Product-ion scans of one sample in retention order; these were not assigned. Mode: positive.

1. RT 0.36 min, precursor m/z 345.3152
|Product m/z|intensity|
|:-:|:-:|
|222.1580|100|
|204.1401|26|
|97.0350|19|
|327.2261|17|
|123.0280|11|
|111.0480|10|
|203.1720|9|
|242.9871|9|
|69.0770|8|
|191.2171|7|
|137.0430|7|
|328.0450|7|
|249.0010|6|
|173.0890|6|
|185.0681|6|
|133.1390|6|
|177.0841|5|
|165.1110|5|
|240.7960|5|
|67.0110|5|
|283.0350|5|
|309.0690|4|
|155.1990|4|
|221.2530|4|
|287.2570|4|
|100.0580|4|
|210.8540|4|
|317.0970|4|

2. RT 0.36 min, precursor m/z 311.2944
|Product m/z|intensity|
|:-:|:-:|
|238.9520|100|
|221.2061|66|
|224.9630|38|
|73.0260|24|
|91.0761|19|
|56.9400|7|
|227.1100|6|
|83.0460|3|
|70.9600|3|
|220.8210|3|
|69.0880|3|
|85.0991|2|
|221.8991|2|
|110.9890|2|
|95.0800|2|
|237.8630|2|
|293.0950|2|
|99.0210|2|
|124.9650|2|
|97.0850|1|
|59.0020|1|
|123.0710|1|
|100.9211|1|
|152.9820|1|

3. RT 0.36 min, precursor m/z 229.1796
|Product m/z|intensity|
|:-:|:-:|
|100.1111|100|
|108.0610|24|
|69.0410|21|
|114.0460|15|
|115.0510|8|
|54.9721|6|
|142.1440|5|
|82.9860|4|
|151.0570|4|
|95.0611|3|
|88.0390|3|
|66.9471|2|
|97.0590|2|
|73.0001|2|
|80.0930|2|
|109.1500|2|
|105.0640|2|
|155.1350|2|
|56.8900|2|
|183.2071|2|
|123.1240|1|
|92.9990|1|
|81.0810|1|
|173.1101|1|
|84.9621|1|
|210.9370|1|
|84.0521|1|
|119.0971|1|

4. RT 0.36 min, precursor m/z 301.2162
|Product m/z|intensity|
|:-:|:-:|
|241.8990|100|
|283.0500|41|
|255.0540|35|
|259.8130|33|
|98.9881|29|
|113.0460|27|
|241.1020|23|
|68.9570|23|
|226.9940|23|
|126.0811|22|
|231.1881|21|
|146.8850|19|
|215.9441|19|
|95.9580|18|
|71.0700|18|
|211.1051|17|
|172.9301|17|
|259.2800|17|
|212.9441|17|
|273.0230|16|
|85.0931|13|
|237.2010|13|
|130.9210|12|
|158.1071|11|
|214.8460|11|
|159.0181|11|
|285.1790|11|
|160.9900|10|

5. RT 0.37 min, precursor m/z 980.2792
|Product m/z|intensity|
|:-:|:-:|
|358.9621|100|
|806.5190|41|
|299.0250|40|
|354.9890|38|
|239.1560|33|
|496.0620|29|
|345.0261|27|
|339.1510|26|
|813.6091|25|
|706.8201|23|
|225.0090|22|
|91.1061|21|
|969.5940|21|
|323.0150|20|
|493.8540|20|
|697.7651|19|
|217.0790|19|
|415.0490|19|
|438.9890|18|
|203.0510|18|
|686.9380|18|
|285.0451|17|
|143.9611|17|
|149.0460|16|
|361.2510|16|
|664.6420|16|
|708.3310|14|
|340.8911|14|

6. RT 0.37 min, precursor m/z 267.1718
|Product m/z|intensity|
|:-:|:-:|
|56.9630|100|
|98.9560|72|
|97.0821|63|
|249.1320|60|
|109.0740|59|
|137.0421|52|
|81.0430|51|
|84.9990|39|
|95.1201|33|
|248.7750|31|
|135.0830|31|
|121.0490|30|
|149.1030|29|
|130.9540|27|
|221.0731|26|
|161.1481|24|
|70.9070|22|
|83.0730|22|
|123.1330|21|
|66.9791|20|
|147.1840|20|
|203.1901|19|
|105.0500|19|
|151.0920|18|
|44.9331|18|
|69.0930|18|
|159.0411|17|
|213.2251|17|

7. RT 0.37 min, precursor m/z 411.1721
|Product m/z|intensity|
|:-:|:-:|
|327.0880|100|
|369.0490|79|
|230.9861|32|
|273.1040|29|
|229.9781|25|
|215.1090|17|
|225.0471|17|
|274.9710|12|
|351.4170|11|
|310.9060|10|
|123.0670|10|
|325.7510|9|
|317.0600|9|
|309.2040|9|
|180.8261|9|
|160.8680|8|
|347.7980|7|
|393.2950|7|
|238.8870|7|
|310.3340|7|
|203.0121|7|
|271.2000|7|
|270.0240|7|
|215.7750|6|
|322.7541|6|
|228.8830|6|
|127.1340|6|
|179.9210|6|

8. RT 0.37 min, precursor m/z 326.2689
|Product m/z|intensity|
|:-:|:-:|
|98.9181|100|
|232.9960|24|
|152.9960|23|
|56.9530|12|
|174.8681|10|
|229.0721|10|
|250.9080|9|
|85.0050|9|
|95.0760|8|
|215.0191|8|
|309.0540|7|
|58.9490|7|
|251.2460|7|
|66.9140|6|
|227.9730|5|
|152.0590|4|
|184.9951|4|
|113.1541|4|
|217.2070|4|
|149.1030|4|
|147.0600|3|
|105.1291|3|
|81.0750|3|
|134.9500|3|
|170.8860|3|
|89.1190|3|
|281.1510|3|
|121.0970|3|

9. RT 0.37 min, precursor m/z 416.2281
|Product m/z|intensity|
|:-:|:-:|
|345.9571|100|
|120.0320|83|
|119.0180|72|
|99.0780|53|
|74.0610|42|
|146.9481|41|
|344.8951|36|
|72.9590|35|
|111.1061|30|
|201.9911|26|
|255.1561|19|
|123.0990|19|
|220.0470|13|
|270.0900|11|
|129.8891|11|
|212.9790|10|
|399.1940|10|
|129.0210|10|
|207.0580|10|
|71.0121|9|
|161.9591|9|
|274.7190|9|
|386.3580|9|
|399.8640|9|
|325.9100|8|
|190.1751|8|
|89.0401|8|
|132.9390|7|

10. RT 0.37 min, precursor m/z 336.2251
|Product m/z|intensity|
|:-:|:-:|
|101.0910|100|
|87.0400|26|
|256.2180|20|
|115.1270|16|
|275.1481|13|
|111.1370|11|
|320.1890|11|
|56.9360|10|
|250.1710|9|
|282.0620|9|
|139.1390|9|
|302.0100|9|
|145.0431|8|
|55.0400|8|
|295.9440|8|
|109.0250|8|
|245.1430|7|
|303.0060|7|
|278.1230|7|
|228.2600|6|
|96.9951|6|
|238.0650|6|
|134.9470|6|
|189.2340|6|
|143.0560|6|
|125.0430|5|
|209.8730|5|
|214.9780|5|

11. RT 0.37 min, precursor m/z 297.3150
|Product m/z|intensity|
|:-:|:-:|
|228.0290|100|
|226.8930|56|
|226.0150|44|
|56.9750|42|
|74.0300|42|
|93.0141|40|
|91.0690|39|
|87.0180|35|
|72.9780|34|
|99.1090|34|
|69.0410|33|
|229.9830|31|
|217.0940|30|
|123.0540|25|
|280.3430|18|
|109.0611|18|
|82.9030|18|
|70.9941|18|
|267.9510|17|
|176.8901|17|
|137.0001|14|
|283.9091|13|
|282.2060|12|
|134.8980|11|
|112.1221|10|
|58.9900|10|
|74.9810|10|
|262.2680|10|

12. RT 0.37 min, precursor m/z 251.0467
|Product m/z|intensity|
|:-:|:-:|
|235.1181|100|
|59.0210|96|
|56.9920|58|
|196.1901|56|
|224.1200|35|
|101.0290|28|
|233.9551|24|
|60.0030|22|
|150.0090|20|
|96.0501|17|
|219.9381|17|
|98.9351|14|
|179.0211|13|
|153.9611|12|
|228.9431|10|
|95.0660|9|
|206.1611|9|
|134.0710|8|
|148.9511|8|
|207.0041|8|
|146.8821|7|
|192.8940|7|
|141.1430|7|
|117.0251|7|
|122.1181|7|
|151.1460|7|
|111.0160|7|
|97.0320|7|

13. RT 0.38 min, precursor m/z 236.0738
|Product m/z|intensity|
|:-:|:-:|
|219.0901|100|
|140.9270|62|
|56.9971|58|
|94.9721|48|
|180.1461|44|
|179.1271|18|
|57.9551|14|
|104.1390|12|
|77.0411|11|
|105.0470|10|
|55.9780|7|
|176.1461|6|
|58.9381|5|
|218.1320|4|
|95.9481|4|
|176.9380|4|
|122.9340|4|
|86.9651|4|
|117.0280|3|
|81.0610|3|
|157.0250|3|
|54.9400|3|
|72.0480|3|
|101.9951|3|
|44.9281|3|
|145.0261|3|
|166.1590|3|
|179.7921|3|

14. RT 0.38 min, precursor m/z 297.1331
|Product m/z|intensity|
|:-:|:-:|
|227.0400|100|
|225.0320|43|
|54.9231|32|
|73.0411|30|
|91.0630|29|
|225.9450|20|
|57.0370|19|
|228.9510|18|
|81.0810|13|
|283.0790|12|
|281.0110|9|
|69.0010|8|
|75.0230|8|
|111.0800|7|
|83.0651|7|
|97.0850|6|
|92.0391|6|
|94.9790|5|
|85.1000|4|
|266.8400|4|
|228.1100|4|
|230.8990|4|
|121.0031|3|
|99.0600|3|
|74.0650|3|
|279.1410|3|
|265.1051|3|
|185.1190|3|

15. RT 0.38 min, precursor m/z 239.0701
|Product m/z|intensity|
|:-:|:-:|
|221.0741|100|
|90.9850|42|
|73.0881|32|
|89.0420|20|
|56.9830|15|
|105.0520|15|
|123.0991|14|
|108.9991|9|
|149.0511|8|
|81.0770|7|
|163.0690|6|
|93.0711|6|
|119.0601|6|
|132.9070|6|
|71.0420|5|
|161.1440|5|
|55.0690|5|
|193.0640|5|
|97.1320|4|
|151.0680|4|
|58.9800|4|
|68.9050|4|
|111.1211|4|
|165.0380|4|
|178.9660|4|
|66.9520|3|
|107.0580|3|
|207.1711|3|

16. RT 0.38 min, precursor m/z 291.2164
|Product m/z|intensity|
|:-:|:-:|
|59.0410|100|
|121.0260|99|
|137.1290|47|
|109.0221|46|
|272.8900|46|
|104.8880|46|
|97.1081|45|
|178.9490|43|
|95.0200|40|
|245.0851|39|
|150.9100|34|
|218.8630|29|
|175.0271|27|
|217.1140|26|
|226.9820|26|
|196.9500|26|
|83.0391|23|
|80.9971|23|
|273.2740|22|
|71.0790|22|
|89.0310|20|
|171.1311|19|
|99.0221|19|
|100.9641|18|
|176.8330|18|
|84.9770|18|
|237.2080|17|
|149.1811|17|

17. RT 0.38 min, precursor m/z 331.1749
|Product m/z|intensity|
|:-:|:-:|
|99.0090|100|
|107.9540|23|
|271.0251|12|
|228.7531|9|
|241.0211|7|
|91.0290|7|
|92.1150|7|
|313.1391|7|
|54.9150|5|
|72.9420|5|
|56.9850|4|
|203.1860|4|
|81.1080|4|
|177.0260|4|
|239.1131|4|
|149.9720|3|
|242.2681|3|
|237.9281|3|
|261.3231|3|
|136.9440|3|
|71.0691|3|
|116.9690|3|
|128.8790|3|
|210.8580|3|
|174.9931|3|
|223.1790|3|
|281.7360|3|
|133.0161|3|

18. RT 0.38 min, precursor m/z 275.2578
|Product m/z|intensity|
|:-:|:-:|
|257.1330|100|
|56.9420|85|
|71.0331|56|
|109.0941|54|
|95.0281|51|
|105.0561|45|
|134.9281|42|
|99.0640|36|
|229.0700|33|
|175.1630|33|
|157.0570|31|
|200.8570|31|
|137.1610|26|
|66.9320|26|
|164.9791|25|
|97.0991|24|
|219.1101|24|
|42.9140|21|
|160.8331|21|
|132.9840|20|
|193.0591|20|
|163.0931|19|
|201.2110|18|
|85.9611|17|
|135.9641|16|
|159.1000|16|
|117.0440|15|
|247.1351|15|

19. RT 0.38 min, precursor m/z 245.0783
|Product m/z|intensity|
|:-:|:-:|
|160.9500|100|
|162.9140|81|
|217.0231|76|
|144.9581|68|
|222.0190|59|
|98.9470|56|
|203.8881|51|
|83.0520|46|
|84.0440|36|
|133.0510|27|
|55.9321|26|
|204.2611|23|
|219.0181|22|
|73.0020|20|
|189.0581|17|
|158.9580|17|
|170.9180|16|
|179.0931|14|
|107.0311|14|
|86.0050|14|
|113.9600|14|
|214.9801|14|
|135.1550|14|
|125.0200|13|
|234.8530|13|
|115.0721|13|
|227.0930|12|
|199.0830|12|

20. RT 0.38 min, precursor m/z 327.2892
|Product m/z|intensity|
|:-:|:-:|
|98.9751|100|
|233.0410|33|
|153.0000|22|
|251.0110|15|
|174.9621|13|
|84.9760|12|
|56.9800|11|
|229.1640|11|
|66.9201|9|
|152.1201|8|
|94.9710|7|
|228.1221|7|
|136.9951|6|
|309.2901|4|
|76.9630|4|
|80.9510|4|
|210.9561|4|
|231.0021|4|
|135.1600|3|
|215.0080|3|
|285.3130|3|
|121.0960|3|
|113.1250|3|
|195.2221|3|
|212.2251|3|
|85.9371|3|
|59.0160|2|
|109.1390|2|

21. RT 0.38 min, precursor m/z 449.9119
|Product m/z|intensity|
|:-:|:-:|
|98.9181|100|
|320.8410|59|
|322.9340|52|
|210.8900|51|
|208.9620|50|
|415.0261|47|
|355.2330|20|
|324.1580|20|
|179.0630|20|
|175.0191|19|
|422.2970|16|
|379.8251|15|
|212.7591|14|
|206.9180|14|
|74.9990|13|
|342.8781|12|
|386.2121|12|
|362.8370|12|
|432.3140|11|
|447.8120|10|
|354.7580|10|
|73.0490|10|
|269.0530|9|
|285.0950|9|
|345.7990|9|
|258.7601|9|
|346.6830|8|
|94.0840|8|

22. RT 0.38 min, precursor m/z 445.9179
|Product m/z|intensity|
|:-:|:-:|
|98.9861|100|
|359.9741|64|
|359.0430|22|
|91.1291|16|
|341.9460|16|
|149.0670|16|
|73.0330|15|
|167.0611|10|
|268.9920|7|
|150.1080|7|
|208.9280|7|
|74.0750|6|
|168.0681|5|
|326.0830|5|
|318.7320|5|
|313.1411|4|
|168.9390|4|
|357.1381|4|
|430.1310|3|
|224.2261|3|
|75.0360|3|
|340.9960|3|
|225.0010|3|
|92.0980|3|
|240.1590|3|
|240.9040|2|
|222.9801|2|
|344.1501|2|

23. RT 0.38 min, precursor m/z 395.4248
|Product m/z|intensity|
|:-:|:-:|
|56.9100|100|
|193.2450|93|
|86.9741|88|
|71.0170|86|
|110.9740|71|
|267.1630|63|
|126.9460|57|
|84.9150|37|
|312.8851|32|
|331.3400|32|
|202.9460|31|
|341.1030|30|
|245.0300|29|
|349.2140|28|
|333.0951|28|
|149.0530|27|
|225.1860|27|
|135.1770|27|
|185.1270|26|
|109.0951|25|
|162.8300|24|
|195.0330|22|
|145.0130|22|
|121.0620|22|
|94.9800|22|
|367.3910|21|
|285.3530|21|
|75.1080|20|

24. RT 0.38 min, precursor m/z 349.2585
|Product m/z|intensity|
|:-:|:-:|
|147.0240|100|
|229.0260|62|
|56.9310|28|
|148.9950|25|
|58.8940|11|
|118.0900|9|
|99.0440|8|
|267.1170|5|
|270.7550|5|
|330.9290|5|
|259.9521|5|
|123.0820|5|
|137.0941|5|
|139.0020|5|
|332.2251|4|
|73.9821|4|
|210.0811|4|
|125.0351|4|
|199.0211|4|
|70.9411|4|
|136.1080|4|
|121.1521|4|
|152.9780|4|
|271.1200|4|
|231.1180|4|
|220.9520|3|
|103.1210|3|
|303.0790|3|

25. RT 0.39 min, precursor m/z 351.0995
|Product m/z|intensity|
|:-:|:-:|
|101.1150|100|
|228.0601|48|
|230.8380|20|
|269.1611|16|
|80.9700|14|
|332.9790|13|
|210.1240|13|
|117.0630|12|
|83.0110|11|
|164.0580|10|
|231.1520|9|
|321.1900|7|
|213.9420|7|
|218.8810|7|
|218.2330|7|
|56.9350|7|
|115.1031|7|
|272.8430|7|
|195.0990|7|
|203.0400|7|
|279.9940|6|
|189.8800|6|
|227.2301|6|
|216.0480|6|
|240.9510|5|
|212.7890|5|
|145.1340|5|
|58.9590|5|

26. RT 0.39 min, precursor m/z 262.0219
|Product m/z|intensity|
|:-:|:-:|
|146.9771|100|
|144.9390|90|
|162.9731|85|
|245.1820|80|
|57.0060|75|
|80.9980|70|
|203.0511|67|
|109.0430|65|
|148.9590|59|
|161.0620|58|
|112.8881|54|
|159.0281|51|
|107.1080|49|
|216.7720|49|
|218.1150|44|
|199.0531|44|
|64.9110|43|
|218.9060|42|
|95.0961|42|
|207.0471|42|
|175.0550|41|
|123.0530|40|
|98.9811|37|
|91.0820|36|
|97.1121|32|
|178.9541|31|
|177.0300|30|
|133.1270|29|

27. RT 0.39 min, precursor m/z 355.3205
|Product m/z|intensity|
|:-:|:-:|
|284.9540|100|
|72.9820|62|
|91.0390|61|
|268.9520|17|
|56.9540|5|
|67.0070|3|
|95.0740|3|
|70.9370|3|
|87.0190|3|
|148.9950|2|
|74.9710|2|
|85.0340|2|
|303.0070|2|
|109.0410|2|
|337.2750|1|
|199.1570|1|
|104.0491|1|
|58.9940|1|
|83.9761|1|
|120.9900|1|
|93.0070|1|
|239.1261|1|
|113.0731|1|
|98.8670|1|
|281.0490|1|
|111.0260|1|
|267.0890|1|
|223.9340|1|

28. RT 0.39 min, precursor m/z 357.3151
|Product m/z|intensity|
|:-:|:-:|
|91.0870|100|
|286.9560|86|
|72.9860|28|
|92.9430|28|
|99.1030|22|
|283.1760|21|
|270.8650|18|
|80.9700|15|
|284.9051|15|
|304.7841|14|
|148.9881|14|
|137.1050|13|
|213.0750|13|
|92.1080|12|
|109.0340|12|
|100.8970|12|
|75.0780|11|
|305.1151|10|
|322.3070|10|
|114.0560|9|
|115.0780|9|
|240.7880|9|
|303.2061|9|
|339.2110|9|
|57.0140|8|
|111.0801|7|
|269.0731|7|
|329.4070|7|

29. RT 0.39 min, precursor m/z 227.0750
|Product m/z|intensity|
|:-:|:-:|
|100.0810|100|
|107.9550|24|
|69.0011|15|
|114.0571|12|
|115.0041|7|
|151.0240|5|
|95.0140|4|
|83.0510|4|
|97.0110|3|
|109.0121|3|
|105.0820|3|
|173.0640|2|
|73.0041|2|
|56.9170|2|
|142.0750|2|
|81.0311|2|
|159.0761|2|
|42.9080|2|
|155.1630|2|
|70.0620|2|
|211.1080|2|
|67.0561|2|
|80.0820|1|
|145.1150|1|
|141.0430|1|
|70.9120|1|
|128.9490|1|
|183.1671|1|

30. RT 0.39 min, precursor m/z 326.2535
|Product m/z|intensity|
|:-:|:-:|
|56.9610|100|
|183.0551|83|
|121.0090|63|
|70.9560|57|
|273.1050|50|
|117.0810|38|
|165.0930|29|
|290.3540|27|
|123.1220|24|
|233.1211|24|
|57.9161|21|
|88.0000|21|
|84.9450|20|
|66.9220|20|
|291.2930|20|
|298.0490|18|
|208.9890|18|
|124.1490|17|
|175.1021|16|
|245.9380|16|
|235.9990|16|
|133.0180|15|
|257.1710|14|
|209.9240|14|
|280.9101|13|
|232.7620|13|
|163.1350|13|
|268.9060|12|

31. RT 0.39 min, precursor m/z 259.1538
|Product m/z|intensity|
|:-:|:-:|
|158.9810|100|
|129.0320|91|
|111.1181|67|
|215.0331|58|
|213.0510|41|
|175.0131|38|
|56.9700|36|
|99.0631|28|
|100.9961|28|
|54.9450|28|
|220.9650|27|
|94.9520|27|
|184.9811|24|
|156.9880|21|
|183.0940|20|
|196.8511|19|
|162.9990|19|
|217.0740|18|
|241.0000|17|
|141.8961|16|
|138.8921|16|
|81.0751|16|
|166.9940|15|
|109.1460|15|
|205.0851|15|
|189.0590|15|
|149.1200|14|
|141.0881|14|

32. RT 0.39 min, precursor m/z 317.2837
|Product m/z|intensity|
|:-:|:-:|
|57.0300|100|
|111.0031|95|
|147.0450|75|
|299.0521|60|
|164.9820|51|
|109.0310|48|
|81.0970|47|
|71.0761|43|
|93.1031|41|
|232.2500|40|
|135.1220|40|
|160.9530|40|
|177.1550|38|
|121.1450|36|
|245.1401|34|
|87.0121|32|
|91.0010|31|
|140.1810|29|
|152.9000|28|
|257.1060|27|
|80.0241|26|
|150.9900|26|
|159.0280|25|
|189.2020|25|
|289.0941|24|
|213.1811|24|
|124.0650|23|
|96.0010|23|

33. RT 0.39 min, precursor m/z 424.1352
|Product m/z|intensity|
|:-:|:-:|
|99.0560|100|
|100.0520|24|
|110.9561|18|
|58.9080|13|
|239.1810|11|
|365.2541|10|
|353.1540|10|
|228.0771|10|
|56.9941|9|
|367.2201|9|
|216.1011|8|
|303.9910|8|
|68.9970|8|
|343.0531|8|
|355.0100|7|
|203.1210|7|
|369.3690|7|
|363.2120|6|
|345.1130|6|
|236.9880|6|
|175.0150|6|
|71.0220|6|
|281.8150|6|
|200.9760|6|
|197.1770|6|
|278.9180|5|
|406.9231|5|
|86.0010|5|

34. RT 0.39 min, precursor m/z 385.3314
|Product m/z|intensity|
|:-:|:-:|
|225.0150|100|
|239.0170|48|
|221.1490|38|
|299.0670|25|
|149.0511|20|
|99.0680|20|
|73.0060|17|
|91.0411|16|
|167.0060|15|
|226.9471|14|
|295.0900|13|
|243.9030|7|
|281.0830|5|
|313.1610|4|
|159.9040|3|
|215.8380|2|
|170.0640|2|
|210.9610|2|
|312.8090|2|
|229.0720|1|
|54.9820|1|
|261.9651|1|
|222.9810|1|
|283.0990|1|
|335.0240|1|
|282.7661|1|

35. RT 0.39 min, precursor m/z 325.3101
|Product m/z|intensity|
|:-:|:-:|
|56.9921|100|
|82.9960|47|
|71.0410|46|
|69.0750|40|
|233.0631|35|
|86.0000|32|
|307.0581|30|
|85.1170|29|
|94.9990|27|
|136.9450|26|
|54.9960|25|
|80.9320|24|
|247.2340|23|
|161.0360|20|
|203.0781|18|
|234.8071|17|
|126.8900|16|
|163.0390|16|
|144.8680|15|
|206.9561|14|
|175.0831|14|
|187.1421|13|
|280.0180|13|
|218.8841|13|
|87.0020|13|
|297.1081|13|
|58.8910|13|
|225.0050|12|

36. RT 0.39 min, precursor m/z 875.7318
|Product m/z|intensity|
|:-:|:-:|
|450.3800|100|
|449.3060|43|
|590.9800|19|
|659.1540|19|
|643.0630|19|
|274.0491|17|
|263.1570|15|
|609.2730|15|
|769.3461|14|
|216.9450|14|
|694.5720|13|
|690.2971|12|
|535.5850|11|
|107.9380|11|
|597.2750|11|
|566.0410|11|
|601.5990|11|
|90.9910|10|
|284.9940|10|
|646.6600|9|
|159.8980|9|
|420.9310|8|
|720.2170|8|
|603.3750|8|
|378.2341|8|
|639.3500|7|
|773.0210|7|
|660.5100|6|

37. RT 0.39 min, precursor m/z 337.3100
|Product m/z|intensity|
|:-:|:-:|
|87.0011|100|
|57.0061|57|
|59.0630|57|
|319.0101|52|
|240.0590|33|
|291.2480|29|
|109.1480|26|
|69.0471|23|
|307.0370|22|
|191.0390|22|
|54.9071|21|
|165.0900|21|
|84.9490|19|
|80.9680|19|
|253.2800|18|
|111.0600|18|
|213.8521|18|
|172.1810|17|
|137.1790|17|
|175.0740|17|
|163.0361|16|
|97.0610|16|
|95.0630|15|
|173.0180|15|
|122.9070|14|
|161.0480|14|
|209.9420|14|
|107.0990|14|

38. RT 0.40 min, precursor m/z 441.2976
|Product m/z|intensity|
|:-:|:-:|
|98.9980|100|
|352.0991|34|
|152.9351|2|
|315.1200|2|
|181.0471|1|
|56.9500|1|
|326.9830|1|

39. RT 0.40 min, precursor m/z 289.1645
|Product m/z|intensity|
|:-:|:-:|
|99.0510|100|
|54.9650|38|
|229.1320|34|
|270.9071|31|
|82.9751|25|
|149.0571|20|
|57.0161|20|
|158.9661|19|
|135.1590|18|
|215.2740|18|
|119.0571|16|
|173.1490|15|
|177.0790|14|
|123.0321|14|
|163.0871|14|
|192.9451|14|
|81.0411|13|
|95.0250|13|
|235.1191|12|
|145.0640|12|
|109.0620|11|
|272.9211|11|
|191.1301|11|
|174.9770|10|
|218.9180|10|
|161.0720|10|
|144.0331|9|
|227.2890|9|

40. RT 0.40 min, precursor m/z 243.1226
|Product m/z|intensity|
|:-:|:-:|
|113.0470|100|
|54.9150|73|
|56.9440|62|
|225.1051|47|
|141.0130|45|
|173.0511|24|
|105.0580|24|
|123.0540|23|
|161.0530|22|
|147.0520|21|
|201.1630|21|
|145.0070|21|
|95.0440|20|
|86.0330|20|
|68.9361|20|
|175.2101|19|
|109.1010|18|
|143.1340|18|
|119.0270|17|
|81.1060|17|
|71.1030|17|
|127.0180|17|
|183.1080|17|
|66.9620|17|
|186.9921|16|
|151.0190|16|
|135.0600|16|
|159.9160|15|

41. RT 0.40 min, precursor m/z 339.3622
|Product m/z|intensity|
|:-:|:-:|
|56.9401|100|
|71.0251|66|
|321.1481|61|
|97.0660|43|
|111.0860|40|
|69.0661|38|
|82.9840|32|
|265.0500|31|
|91.0000|29|
|54.9811|29|
|108.9811|26|
|177.0930|22|
|120.9810|22|
|229.0870|22|
|137.1510|22|
|215.9601|20|
|292.8551|20|
|87.0120|19|
|282.8810|19|
|247.0891|19|
|95.0721|18|
|72.9840|16|
|160.9561|15|
|178.8310|14|
|261.1851|14|
|122.8851|13|
|206.8401|13|
|81.0250|13|

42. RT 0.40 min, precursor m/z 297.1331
|Product m/z|intensity|
|:-:|:-:|
|228.0600|100|
|227.0460|69|
|284.0031|30|
|57.0200|29|
|55.0010|23|
|73.0301|21|
|99.0550|20|
|225.8590|18|
|280.2340|16|
|226.1790|16|
|182.0651|14|
|228.9291|13|
|282.1260|13|
|83.0820|12|
|71.0750|12|
|75.0090|11|
|91.9221|11|
|74.0900|11|
|88.9460|10|
|91.0230|10|
|161.1410|10|
|179.1110|9|
|96.0611|9|
|239.0901|8|
|224.9580|8|
|149.9660|8|
|122.9681|7|
|92.9391|7|

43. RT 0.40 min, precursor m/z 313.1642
|Product m/z|intensity|
|:-:|:-:|
|91.0421|100|
|225.0970|76|
|92.1040|57|
|148.9641|46|
|81.0401|37|
|149.9530|29|
|99.0310|9|
|226.0700|8|
|153.1170|5|
|57.0350|5|
|79.0340|5|
|125.0560|2|
|97.0540|2|
|227.9541|2|
|100.0451|2|
|227.0690|2|
|241.9120|2|
|223.9451|2|
|68.9690|1|
|65.0040|1|
|110.9361|1|
|72.9891|1|
|74.0440|1|

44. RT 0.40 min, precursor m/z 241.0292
|Product m/z|intensity|
|:-:|:-:|
|157.9670|100|
|160.0080|54|
|126.0670|48|
|86.0820|45|
|216.2141|36|
|114.0461|34|
|175.9870|29|
|80.9230|27|
|215.8670|26|
|88.0141|22|
|136.0460|21|
|213.9150|16|
|70.9710|16|
|95.0061|14|
|57.9170|14|
|224.0581|12|
|56.9380|12|
|112.1520|12|
|158.9410|12|
|169.1190|11|
|97.0471|10|
|185.8040|10|
|68.9900|9|
|72.0080|8|
|111.1130|8|
|147.1030|8|
|219.0880|8|
|164.9970|8|

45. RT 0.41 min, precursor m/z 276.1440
|Product m/z|intensity|
|:-:|:-:|
|98.9680|100|
|222.1680|14|
|85.1210|12|
|205.0500|12|
|203.8950|12|
|163.1750|11|
|148.0661|10|
|221.8640|10|
|121.0270|9|
|136.0020|8|
|141.0640|8|
|253.1220|8|
|109.0430|7|
|170.0501|7|
|123.1661|7|
|217.2330|7|
|80.9210|7|
|213.2410|6|
|202.0961|6|
|188.8290|6|
|220.1681|6|
|176.9430|6|
|185.0380|5|
|79.0221|5|
|86.9701|5|
|218.9430|5|
|190.0480|5|
|186.0351|5|

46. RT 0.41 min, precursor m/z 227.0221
|Product m/z|intensity|
|:-:|:-:|
|100.0780|100|
|108.0340|26|
|69.0011|16|
|114.0670|12|
|54.9231|10|
|115.0190|10|
|151.0291|5|
|97.0660|5|
|105.0710|5|
|83.0711|5|
|88.0140|4|
|57.0330|4|
|109.1050|3|
|94.9751|3|
|66.9290|3|
|100.9270|3|
|71.0800|3|
|211.1200|2|
|73.0090|2|
|80.9990|2|
|142.0890|2|
|173.1080|2|
|128.9541|2|
|201.0371|2|
|141.0250|2|
|111.0340|2|
|145.0730|2|
|92.9080|1|

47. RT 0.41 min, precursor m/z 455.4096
|Product m/z|intensity|
|:-:|:-:|
|231.0901|100|
|365.2211|34|
|166.9410|32|
|251.1770|30|
|143.0111|30|
|421.2951|26|
|230.0020|25|
|226.2181|23|
|149.1660|19|
|56.9080|19|
|70.9510|19|
|216.9670|18|
|318.0261|18|
|323.1111|18|
|230.7820|18|
|268.3350|17|
|423.2881|16|
|381.1830|15|
|138.1080|15|
|347.7870|14|
|225.0740|14|
|174.0271|13|
|102.0401|13|
|377.1041|12|
|86.8990|12|
|319.1760|10|
|253.8450|10|
|322.3240|10|

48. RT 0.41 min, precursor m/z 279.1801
|Product m/z|intensity|
|:-:|:-:|
|266.9560|100|
|91.0580|61|
|72.9591|54|
|265.1291|43|
|56.9391|28|
|95.0251|24|
|149.8990|20|
|137.0580|20|
|123.0370|18|
|149.1010|17|
|69.0000|15|
|228.9161|15|
|150.9340|14|
|83.0060|14|
|97.1140|14|
|263.0031|11|
|59.0411|9|
|268.9151|9|
|225.0710|9|
|239.0840|9|
|67.0210|8|
|202.8931|7|
|81.1110|7|
|140.0800|7|
|64.9081|7|
|127.0091|7|
|175.1781|7|
|111.0170|7|

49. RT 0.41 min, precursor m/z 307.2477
|Product m/z|intensity|
|:-:|:-:|
|120.9631|100|
|213.0360|39|
|58.9880|16|
|148.9750|13|
|151.0500|12|
|98.9860|11|
|56.9400|10|
|81.0521|9|
|247.2650|9|
|191.1270|8|
|289.2391|8|
|110.9020|7|
|137.1440|6|
|223.1031|6|
|160.9610|6|
|97.0690|5|
|162.9390|5|
|262.9210|5|
|142.8911|5|
|90.8790|4|
|68.8920|4|
|153.0710|4|
|133.1700|4|
|177.1550|4|
|253.2990|4|
|93.0770|3|
|173.1911|3|
|73.9861|3|

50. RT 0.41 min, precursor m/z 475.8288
|Product m/z|intensity|
|:-:|:-:|
|239.0300|100|
|299.0190|94|
|295.0901|89|
|221.0721|89|
|224.9710|79|
|369.0861|74|
|166.9940|53|
|149.0730|46|
|355.0041|20|
|280.9720|17|
|313.2040|15|
|226.9960|13|
|73.0611|11|
|91.0810|10|
|285.0150|6|
|225.7741|6|
|222.9931|4|
|238.2850|3|
|239.7401|2|
|441.1680|2|
|278.7920|2|
|407.9360|2|
|165.0180|2|
|296.2491|2|
|403.0050|2|
|246.2990|2|
|429.8481|2|
|226.1370|2|

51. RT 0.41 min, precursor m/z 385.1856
|Product m/z|intensity|
|:-:|:-:|
|226.0660|100|
|225.0381|90|
|240.0721|60|
|221.9751|49|
|239.0550|41|
|300.0670|39|
|221.1620|38|
|149.0480|36|
|245.1040|28|
|296.1490|28|
|91.0050|27|
|73.0451|26|
|227.9700|21|
|226.9640|19|
|262.9091|18|
|167.0580|17|
|219.1321|16|
|150.0930|15|
|98.9800|14|
|168.0510|11|
|92.0270|11|
|298.9360|11|
|73.9891|10|
|314.1000|7|
|282.2430|6|
|327.0650|6|
|229.8550|5|
|295.0821|5|

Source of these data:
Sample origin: Homo sapiens
Mass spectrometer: Orbitrap Eclipse
Material: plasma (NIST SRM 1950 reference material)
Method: MS/MS in quadrupole linear ion trap
Study: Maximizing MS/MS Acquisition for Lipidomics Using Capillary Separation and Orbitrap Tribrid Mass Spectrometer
